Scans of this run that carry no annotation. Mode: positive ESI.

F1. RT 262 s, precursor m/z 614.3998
87.0461 68
89.0556 82
129.0931 77
133.0715 67
133.0879 75
147.1027 68
189.1051 67
282.1672 68
318.1555 63
365.9131 68
467.8060 65
476.1823 65
485.0830 70
494.2021 61
531.6599 70
534.3515 61
577.3626 100
610.8760 72

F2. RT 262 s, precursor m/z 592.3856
87.0453 43
101.0584 51
103.0761 67
117.0902 54
131.1067 48
147.1006 100
172.1075 38
177.1149 42
193.1378 37
277.1389 39
279.1262 41
291.2035 39
333.0762 39
337.2727 91
381.9411 37
531.0696 38
538.9877 48
571.3362 41

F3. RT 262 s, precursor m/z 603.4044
136.0839 11
145.1265 11
147.1021 16
161.1203 16
216.1477 10
227.1263 11
245.1638 14
269.2291 19
271.0775 18
288.1902 12
303.1970 13
306.0736 14
410.8249 16
599.8798 15
600.3810 100
600.8770 34
600.9218 13
601.3845 20

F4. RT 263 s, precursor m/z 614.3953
103.0756 4
133.0864 7
148.1179 4
203.1376 7
256.0378 4
299.1370 9
301.1463 5
301.1848 5
325.2307 4
370.1481 7
394.3688 5
420.2709 5
479.1211 6
494.1938 6
507.3448 5
568.0405 4
599.2384 6
614.3926 100

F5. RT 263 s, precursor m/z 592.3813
89.0605 9
101.0594 8
103.0753 15
133.0827 8
145.0872 4
154.1059 5
184.9785 4
205.1377 7
219.1653 7
238.1446 4
277.1375 5
279.2303 5
294.2009 4
337.2773 24
463.5191 5
469.2169 5
548.3271 5
592.3799 100

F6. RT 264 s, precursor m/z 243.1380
115.9607 6
142.0005 6
179.9869 10
184.8945 6
192.9176 11
196.9093 5
201.8701 8
226.2080 8
238.9499 8
243.1362 100

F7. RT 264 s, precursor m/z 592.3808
87.0790 7
89.0594 15
101.0561 7
103.0763 11
115.0748 6
194.1334 8
252.1607 7
261.8801 7
281.6895 9
337.2773 23
345.2158 8
415.2567 10
417.9650 6
470.0592 7
513.7241 7
581.8891 8
590.4250 9
592.3754 100

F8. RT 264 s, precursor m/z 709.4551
133.0860 5
147.1032 11
205.1429 8
207.1174 4
245.1499 5
249.1832 6
295.1823 4
326.2216 4
530.0307 4
615.8582 4
627.9767 5
637.9573 4
675.4222 4
682.3683 5
707.3638 4
707.4492 6
707.5228 6
709.4512 100

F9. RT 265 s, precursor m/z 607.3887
103.0767 5
133.0855 3
135.1157 4
147.0994 4
180.1102 4
204.1743 3
244.1660 3
274.1753 3
279.7033 4
291.1906 4
299.0967 3
450.1335 3
475.2850 4
512.8230 3
565.3607 4
589.2711 4
605.3898 5
607.3857 100

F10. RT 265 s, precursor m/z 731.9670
133.0888 14
147.1011 11
189.1112 19
208.1393 12
245.0841 13
453.2196 12
613.6673 12
621.4268 10
649.3326 11
674.2297 13
675.9011 12
698.4416 11
698.9459 12
713.0706 20
728.4669 11
729.4824 15
729.9648 10
731.9648 100

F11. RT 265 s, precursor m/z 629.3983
89.0594 3
132.1106 3
139.9276 4
159.1422 5
199.8941 4
209.0212 3
299.1141 3
318.2538 6
343.0263 4
377.2601 3
453.9877 4
515.3768 4
574.6491 3
604.7054 3
608.3642 3
626.3852 5
627.4225 3
629.3984 100

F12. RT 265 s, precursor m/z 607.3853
89.0601 5
205.1448 4
208.1441 6
228.1549 3
260.1709 4
288.2591 4
289.2389 3
311.2194 4
339.2236 4
353.1674 3
403.2285 3
461.2714 3
476.2122 3
490.3052 3
522.3091 3
604.3844 4
605.3804 4
607.3860 100

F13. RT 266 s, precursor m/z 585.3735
87.0796 4
101.0939 4
131.1033 4
133.0893 4
145.1204 5
151.0793 4
235.1454 4
263.1829 4
266.1075 4
282.1781 5
407.3440 4
508.0347 5
525.2273 5
548.3227 4
563.3363 4
583.2549 14
583.3847 4
585.3716 100

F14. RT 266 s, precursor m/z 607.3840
89.0601 3
103.0769 3
148.1067 5
159.1418 3
186.1086 4
195.1426 3
235.1540 5
309.1731 3
549.5533 4
555.9990 4
561.3152 4
584.8359 3
596.3792 4
603.9991 3
604.3841 6
604.8964 6
605.2603 4
607.3833 100

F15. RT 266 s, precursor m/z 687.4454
89.0591 91
183.1335 80
185.1651 86
191.1315 100
205.1453 89
208.1664 71
222.1581 89
299.1540 87
345.2003 86
456.1787 80
495.2094 82
498.5739 77
530.7693 77
542.2794 71
602.6675 98
641.1671 82
674.9400 80
684.9304 71

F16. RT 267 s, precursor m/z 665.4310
89.0612 5
103.0789 6
123.0472 5
131.1069 4
133.0810 8
175.1401 5
205.1435 7
207.1247 5
208.1394 4
248.1773 4
263.1904 7
276.1814 4
279.8335 7
286.9893 6
477.4615 6
491.1777 5
622.0247 5
665.4278 100

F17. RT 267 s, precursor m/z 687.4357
86.0987 8
104.0794 8
163.0940 4
179.1016 4
187.1117 5
201.1316 9
209.1356 4
238.1741 6
241.1707 5
340.3075 5
348.4113 4
370.1896 5
440.7866 5
584.3273 5
594.1682 5
685.4172 6
685.4576 4
687.4368 100

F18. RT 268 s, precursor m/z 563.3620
81.0294 3
89.0624 2
101.0992 4
138.0906 2
160.1111 3
177.1122 3
186.1312 3
191.1299 5
203.0201 3
215.1311 2
216.1487 3
279.1619 2
279.9709 2
519.2709 3
547.4738 3
560.3523 3
561.3501 3
563.3591 100

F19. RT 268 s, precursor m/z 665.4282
144.0789 4
145.1195 4
165.1092 4
177.1152 5
198.1288 4
213.1215 5
227.1630 4
288.1758 4
338.2696 4
354.9669 4
395.2742 4
479.7010 4
513.3265 5
523.1283 4
622.0253 6
641.6950 4
663.4382 9
665.4272 100

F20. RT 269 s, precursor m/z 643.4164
89.0628 10
93.0631 5
117.0916 6
145.0882 5
147.1027 12
161.1149 8
205.1444 6
223.1353 5
233.0974 6
252.1686 6
283.0201 8
326.2426 6
462.1974 5
473.3157 6
482.2311 6
582.2607 6
641.4048 5
643.4108 100

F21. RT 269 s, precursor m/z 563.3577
83.0845 4
145.1213 2
155.1087 2
177.1136 4
189.1468 4
201.1299 4
205.1439 4
219.1195 2
289.1687 3
311.1906 3
346.2362 3
377.2213 2
429.0879 2
560.0204 3
560.3441 3
561.3516 4
561.3854 3
563.3564 100

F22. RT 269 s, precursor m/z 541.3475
103.0751 4
131.0702 5
145.1086 4
147.1040 7
171.1182 4
195.1057 4
237.1593 13
242.1264 4
302.9781 4
305.1344 5
391.0191 6
441.2621 4
536.0202 4
538.3207 5
538.8192 5
539.3132 6
539.6726 7
541.3448 100

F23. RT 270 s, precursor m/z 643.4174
89.0609 13
101.0966 14
103.0776 8
133.0898 12
147.1039 12
152.1169 7
174.8338 7
219.1574 8
236.1637 8
283.0199 7
417.1799 6
461.2227 6
463.2344 17
567.2558 7
639.8838 6
640.3917 7
641.4315 7
643.4112 100

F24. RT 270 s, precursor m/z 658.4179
89.0601 6
101.0953 4
129.0954 5
143.1096 5
187.1162 5
208.1380 4
212.1363 6
240.1171 5
245.0425 3
318.2286 4
479.1665 4
497.2083 7
614.9043 3
621.3956 5
622.4206 4
632.3627 4
656.4502 5
658.4173 100

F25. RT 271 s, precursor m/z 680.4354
94.0733 6
133.0875 4
145.1231 9
178.1068 5
203.1664 6
237.1616 5
241.1953 4
252.9739 4
327.2850 6
353.2814 4
461.9854 6
494.2780 5
514.0242 5
650.4008 4
676.8582 4
677.9452 10
678.4625 4
680.4299 100

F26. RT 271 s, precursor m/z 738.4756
89.0593 5
101.0711 6
129.0921 5
157.1260 4
172.1128 4
247.1620 4
307.2153 4
371.1978 4
426.3837 4
519.3220 4
582.6357 6
595.8314 4
677.2136 6
702.9429 4
735.0823 5
735.4491 4
736.5021 5
738.4734 100

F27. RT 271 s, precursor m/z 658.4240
100.0866 5
104.0535 3
115.1128 4
129.0892 4
130.0898 4
133.0912 5
189.1516 5
207.1372 4
221.1475 5
407.1954 3
493.3548 3
599.2197 3
628.3760 4
637.0630 4
655.9433 4
656.4000 8
656.4332 9
658.4200 100

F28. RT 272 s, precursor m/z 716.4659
103.0784 10
133.0876 15
147.1015 10
169.1196 11
186.1310 7
212.1503 8
215.1303 8
235.1552 8
343.2133 6
354.0854 6
448.0696 7
496.0905 6
574.6279 7
577.1047 7
607.7302 7
714.4397 8
714.4797 9
716.4600 100

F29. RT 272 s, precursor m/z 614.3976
89.0596 11
133.0878 6
147.1031 7
154.1072 4
255.2156 4
258.9260 4
299.1364 5
303.0831 5
385.0706 4
439.2162 4
515.3435 4
563.3600 4
592.7115 7
602.6467 4
611.3845 5
612.4338 5
612.8815 6
614.3911 100

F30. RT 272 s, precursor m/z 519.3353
103.0627 4
113.1001 4
133.0872 10
175.1546 4
177.1176 5
230.1550 5
267.1827 6
275.1127 5
291.1902 4
367.7056 5
448.9836 4
467.2766 4
469.1500 4
469.3165 4
495.6542 4
505.3477 5
517.2923 5
519.3345 100

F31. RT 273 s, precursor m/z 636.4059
89.0614 5
101.0946 3
102.0977 2
145.1236 3
229.1324 3
264.2650 2
332.2279 4
463.0811 2
515.7039 3
563.8690 2
593.0181 2
599.3735 3
603.9095 2
632.7069 3
633.9375 6
634.3942 4
634.4373 2
636.4028 100

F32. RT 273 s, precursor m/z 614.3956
103.0804 3
115.0753 3
115.1174 4
179.1254 3
191.1325 7
207.1647 3
208.1373 3
247.7990 3
299.1404 2
483.2729 3
501.3795 3
563.3391 4
575.1835 3
593.2177 3
611.9198 4
612.2988 3
612.3716 4
614.3890 100

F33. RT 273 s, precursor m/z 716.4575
133.0842 4
142.0270 4
187.1211 5
193.1190 5
214.1186 5
235.0999 5
272.7041 4
274.1811 5
425.6899 4
431.2557 4
436.2119 4
534.3291 4
620.1959 6
663.8995 5
672.2592 4
713.4502 4
714.4614 4
716.4570 100

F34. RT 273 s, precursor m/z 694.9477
117.0925 17
129.0890 10
133.0868 24
141.0751 10
147.1019 13
161.1195 9
181.0559 9
205.1001 9
217.0995 9
247.1676 10
299.1787 9
383.2502 12
508.9405 8
568.0090 12
597.3839 9
692.4513 15
693.4476 14
694.9499 100

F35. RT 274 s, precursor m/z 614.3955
87.0427 3
101.0952 3
133.0807 2
143.0926 2
159.1430 2
162.1086 2
172.1117 3
203.1289 3
299.1383 4
323.2650 3
337.2770 3
346.1961 2
463.2625 3
573.1886 2
599.2414 2
612.3659 3
612.4343 2
614.3934 100

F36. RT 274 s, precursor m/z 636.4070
103.0768 10
133.0865 8
150.1094 5
159.1368 4
165.0885 4
165.1556 4
187.1116 4
197.1506 5
201.1292 5
230.1346 4
475.3344 4
548.7271 3
558.1520 4
578.3635 4
621.4290 4
622.4029 4
633.9156 7
636.4066 100

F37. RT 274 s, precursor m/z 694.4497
101.0581 4
134.0931 4
147.0962 6
227.1254 4
301.1693 4
303.7055 4
341.2517 4
350.0835 4
369.2643 4
401.2506 4
472.1695 4
479.3149 5
485.3177 4
525.3277 4
530.7748 4
549.8264 4
606.9733 4
694.4478 100

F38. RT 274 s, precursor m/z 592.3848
89.0609 6
101.0989 5
103.0742 4
159.1421 3
165.1084 3
177.1030 3
180.0999 4
189.1572 3
202.1337 3
203.1598 3
230.1490 3
251.1854 3
281.2964 3
301.1533 6
330.2052 4
337.2820 4
589.3730 5
592.3794 100

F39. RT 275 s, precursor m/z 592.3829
89.0577 3
116.1150 2
145.1237 3
161.1109 2
180.1031 6
223.1610 2
237.1621 4
295.2023 2
301.1549 5
355.2518 3
476.0929 2
495.3282 2
519.8121 3
533.3246 2
575.3340 3
587.3514 3
589.3791 4
592.3804 100

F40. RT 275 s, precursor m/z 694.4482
101.0956 6
144.0793 7
203.1740 7
206.1480 6
213.1890 6
226.8108 6
230.1496 7
263.1559 11
279.1405 6
320.8879 6
395.1710 6
466.2739 6
468.7074 6
569.8176 6
673.4216 6
683.4537 7
691.4506 7
694.4493 100

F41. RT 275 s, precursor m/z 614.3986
133.0855 5
147.1065 3
194.0789 2
214.1430 3
293.1904 2
299.1368 4
303.1418 3
312.1378 3
462.1968 3
497.3047 2
521.9523 3
574.0569 3
578.3374 3
593.0364 3
612.0241 3
612.0615 5
612.4052 3
614.3906 100

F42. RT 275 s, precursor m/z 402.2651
81.0320 7
158.1024 15
159.1368 7
184.1085 6
225.0497 6
228.1690 7
283.2659 10
284.7957 9
287.1865 17
300.1965 8
305.2429 8
355.2895 6
356.2522 17
357.2664 11
360.1709 7
367.0085 11
378.0019 7
402.2637 100

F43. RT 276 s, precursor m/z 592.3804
101.0978 4
115.1105 4
133.0894 3
158.0917 3
170.9560 2
189.1162 3
189.1467 3
193.1721 2
193.2145 3
301.1609 6
303.1778 3
332.2165 3
514.5162 3
553.3129 3
589.8944 6
590.4050 7
590.8251 3
592.3785 100

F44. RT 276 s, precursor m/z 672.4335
147.1032 14
151.0871 9
177.1142 10
191.1258 8
278.7045 7
288.1809 8
292.9573 8
395.3351 7
636.3356 8
636.9033 11
652.8757 9
654.0964 7
656.1787 7
669.4562 8
669.8619 9
670.1020 9
670.1583 7
672.4373 100

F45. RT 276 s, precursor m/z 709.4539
89.0582 11
133.0900 5
147.1043 7
180.1104 5
191.1348 5
209.1278 5
281.6907 5
317.1737 6
326.9888 6
419.2506 6
514.6260 7
519.4141 5
520.6537 5
537.2620 5
580.3612 5
690.4038 7
706.9717 13
709.4554 100

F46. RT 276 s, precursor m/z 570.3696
87.0472 4
101.0958 5
103.0752 9
116.0842 4
145.1218 3
159.1348 4
205.1071 4
230.1358 4
313.2741 8
354.3146 4
393.2372 3
416.2863 4
429.2922 4
519.3287 4
520.6179 5
535.2123 4
568.3799 10
570.3662 100

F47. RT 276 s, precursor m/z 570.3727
80.9480 2
87.0838 2
89.0568 4
131.1049 2
133.0899 2
159.1383 3
160.0582 2
177.1205 2
179.1134 3
187.1183 2
237.1597 2
399.2756 4
401.0394 3
407.2131 2
567.3571 2
567.6699 3
568.3782 4
570.3653 100

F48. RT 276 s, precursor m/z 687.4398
145.1283 4
159.1424 5
166.1006 5
173.1180 4
189.1468 4
195.0919 5
258.1655 4
269.1780 5
281.1474 5
291.2147 4
483.2826 5
495.8323 5
525.3063 4
569.3969 4
684.0703 4
684.9704 5
685.4483 6
687.4415 100

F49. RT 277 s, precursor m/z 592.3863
133.0844 60
172.0920 61
204.1704 47
223.1709 69
253.1194 53
283.1921 99
293.2036 69
301.1228 66
301.1549 99
302.0214 70
308.9758 53
337.2701 100
348.7761 49
412.2268 51
444.7011 60
451.3473 57
522.3387 51
589.8969 96

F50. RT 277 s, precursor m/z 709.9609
86.0700 6
89.0581 6
115.1157 6
159.1417 7
161.0861 6
175.0719 5
259.1919 7
272.1213 6
278.1230 6
443.2859 6
549.3299 6
572.1834 7
587.8714 6
628.1298 6
689.4042 6
706.9676 7
708.4442 9
709.9539 100

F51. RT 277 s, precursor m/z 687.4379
89.0595 5
103.0762 4
105.0917 5
117.0905 7
140.0924 9
161.1285 4
177.1200 5
209.1296 4
239.8113 4
246.0579 4
386.1629 4
453.9371 4
459.3065 4
650.8953 5
661.8806 5
684.9680 7
685.8754 4
687.4407 100

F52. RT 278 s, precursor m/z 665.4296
89.0657 2
132.1144 2
133.0864 3
135.0990 2
145.1243 5
165.1021 2
175.0992 2
194.1215 3
213.1092 2
219.1649 2
234.1651 2
281.1802 3
290.6932 2
622.0333 4
654.4307 2
662.9404 8
663.4244 3
665.4241 100

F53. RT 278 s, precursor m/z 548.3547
87.0480 6
89.0562 5
103.0764 4
125.0992 5
159.1400 8
184.0754 4
186.1274 5
189.1094 5
300.2420 5
309.2309 5
421.2882 5
455.2098 6
499.5494 5
501.0290 5
545.3533 10
546.3581 13
546.4499 12
548.3545 100

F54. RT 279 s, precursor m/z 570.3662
133.0835 7
147.0862 4
158.0887 3
178.9993 3
221.1532 3
402.0324 3
407.2509 4
424.2565 4
457.1971 4
534.6526 3
547.0917 3
548.8912 5
551.2716 3
556.8995 3
567.3373 3
568.0063 3
568.3486 5
570.3647 100

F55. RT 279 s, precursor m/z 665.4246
89.0590 3
115.1152 3
145.1246 3
187.1160 3
201.1300 3
216.1367 3
238.1479 2
299.1428 2
347.2493 3
444.7552 2
482.1904 3
604.1733 2
620.8833 3
622.0410 3
661.9990 2
663.2788 3
663.4429 8
665.4260 100

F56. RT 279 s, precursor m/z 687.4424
103.0773 5
117.0912 5
131.0782 5
145.1194 5
164.1105 7
221.1391 5
238.9101 5
279.2268 6
308.3010 5
319.2365 5
326.1954 6
428.7965 5
595.6221 7
597.6544 5
652.9936 10
684.9355 5
685.4597 7
687.4344 100

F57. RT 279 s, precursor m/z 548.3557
115.1138 8
145.1251 4
146.1261 4
161.1237 5
164.1161 4
175.0344 4
191.1319 4
205.1347 4
274.1775 4
359.1118 5
379.2422 4
450.3672 5
480.7776 4
534.9913 5
545.3864 9
546.3417 5
546.6710 4
548.3546 100

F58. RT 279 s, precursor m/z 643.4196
101.0960 5
103.0694 5
133.0850 7
147.1006 6
159.1376 5
184.8889 4
189.1483 4
237.1337 5
263.1800 5
265.0037 6
273.1286 5
380.8778 4
491.9727 4
495.1266 7
499.0164 5
565.6415 4
641.4082 12
643.4135 100

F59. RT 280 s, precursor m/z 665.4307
89.0611 5
101.0633 4
131.1068 4
133.0829 5
147.1032 4
178.1165 3
186.1213 3
198.1405 3
216.1441 3
231.1729 4
522.7661 4
524.5142 5
548.8533 3
591.1660 4
622.0322 6
662.9449 4
663.4478 7
665.4260 100

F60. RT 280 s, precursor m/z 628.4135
81.0305 60
145.1029 60
167.9871 57
177.0873 51
177.1128 46
191.1315 100
208.1442 62
237.1557 64
275.1960 51
277.1465 48
343.0686 51
347.2900 50
351.2388 54
357.2089 50
490.7790 51
499.3234 51
551.1931 48
625.4247 71

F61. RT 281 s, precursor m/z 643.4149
85.0646 2
101.1007 5
130.0953 2
140.0685 2
145.1240 2
163.0617 3
198.1397 3
207.1704 4
235.1594 2
254.1022 2
286.9110 2
329.1970 2
398.0710 2
463.2258 4
469.3267 7
599.0820 2
599.2361 3
643.4127 100

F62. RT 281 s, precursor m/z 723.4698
89.0565 8
103.0723 7
115.0739 7
147.1040 8
202.1226 9
203.1654 9
252.1760 15
277.1988 8
344.7457 9
379.2178 8
455.2471 7
551.3942 12
558.2945 7
574.1390 7
640.1455 7
675.2731 8
697.9330 11
723.4695 100

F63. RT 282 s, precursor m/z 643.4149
103.0750 6
133.0884 5
171.1261 6
175.0986 5
279.1739 4
283.0260 6
301.1423 6
323.2565 5
342.0147 4
353.2957 4
363.2549 5
394.2355 4
429.0581 4
548.6598 6
607.3069 5
640.9516 5
641.8843 4
643.4120 100

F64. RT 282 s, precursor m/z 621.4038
147.1036 6
250.9113 5
269.9348 4
283.0201 5
289.9442 5
290.9311 8
351.9650 10
373.9623 7
393.9738 8
415.9769 9
455.9899 7
475.9949 5
477.9880 9
540.0041 31
558.0170 10
618.3914 5
619.4337 5
621.4034 100

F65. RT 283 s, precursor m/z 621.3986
89.0596 7
186.9682 5
227.9275 5
247.9303 5
265.9453 4
289.9425 5
292.0026 5
331.9518 7
351.9594 8
373.9674 5
393.9672 6
475.9952 8
477.9848 12
540.0090 29
541.0098 6
558.0121 16
610.8943 5
621.4004 100

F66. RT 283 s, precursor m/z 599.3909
81.0295 4
113.1012 5
147.1018 4
176.1257 6
177.1155 4
205.1556 4
222.1527 4
249.1170 4
301.1512 7
317.0169 4
335.0751 9
337.2763 12
339.2920 30
340.2914 5
544.6859 4
563.3348 4
597.3804 5
599.3889 100

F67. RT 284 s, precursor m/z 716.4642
103.0799 9
104.0571 5
139.0388 4
141.0896 6
145.1225 8
173.1392 6
194.1301 4
387.7635 6
400.9911 4
404.8996 5
414.3120 4
419.2382 5
436.2401 4
503.5247 6
506.3105 5
703.9100 4
714.4708 6
716.4592 100

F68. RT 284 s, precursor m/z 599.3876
117.0563 7
133.0879 14
155.0128 12
179.1138 6
186.1232 6
277.2141 5
299.1401 8
301.1464 7
313.1548 24
314.1603 7
317.0758 6
337.2780 17
339.2915 37
340.2949 15
581.3162 10
596.3714 6
597.4066 7
599.3868 100

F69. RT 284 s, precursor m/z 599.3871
101.0996 3
195.1752 3
205.1212 5
271.1432 4
313.1513 15
339.2922 26
340.2873 8
341.2976 4
467.2023 4
476.2554 3
517.5097 3
556.3755 3
579.2572 4
595.2516 3
596.3801 9
596.5540 3
597.7094 4
599.3872 100

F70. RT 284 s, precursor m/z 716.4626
88.0863 3
101.0980 4
129.0575 4
131.1046 6
133.0826 4
203.0278 4
205.1497 4
219.1689 4
253.1031 3
275.1909 3
404.2821 4
415.8190 4
531.8765 4
633.7543 3
634.6462 4
713.9758 6
714.4799 4
716.4599 100

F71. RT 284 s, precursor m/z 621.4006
115.1174 5
269.9431 5
289.9487 5
309.9516 8
312.9351 6
331.9506 13
333.9443 5
339.2906 7
363.2801 5
393.9652 13
413.9779 5
441.2433 6
455.9853 8
457.9778 7
520.0189 6
540.0051 55
558.0140 8
621.4012 100

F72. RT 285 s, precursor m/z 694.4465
147.0991 7
159.1391 3
180.1052 3
195.1167 4
201.0927 4
205.1489 3
242.1654 3
246.9221 3
339.2516 3
360.2148 4
389.7441 3
415.2706 3
464.3203 3
538.3058 4
690.9716 4
692.4214 4
692.4700 6
694.4436 100

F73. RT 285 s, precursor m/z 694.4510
103.0757 5
133.0921 3
149.1051 3
191.1304 6
203.1648 4
241.1041 3
343.2031 3
370.1739 3
430.3393 3
518.2900 5
521.2753 4
565.3495 4
565.4687 3
577.3425 5
615.1428 5
676.2414 4
692.4432 8
694.4472 100

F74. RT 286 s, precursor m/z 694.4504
87.0443 4
89.0605 4
131.1103 4
147.1060 3
203.1602 3
209.1674 3
213.9785 3
259.1508 3
333.2455 3
377.2358 3
447.1560 3
517.2801 6
530.2756 2
689.2773 3
691.4682 6
691.9728 7
692.4758 4
694.4479 100

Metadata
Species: Homo sapiens
Mass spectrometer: maXis
Preparation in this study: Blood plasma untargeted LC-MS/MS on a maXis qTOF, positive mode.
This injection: treatment: probe drugs (omeprazole, dextromethorphan, caffeine, midazolam); clinical group: before antibiotics; material: blood plasma; time: 000 min after dosing; method: LC-MS/MS positive mode maXis
Study: INN - Drug Metabolism Blood
Tags: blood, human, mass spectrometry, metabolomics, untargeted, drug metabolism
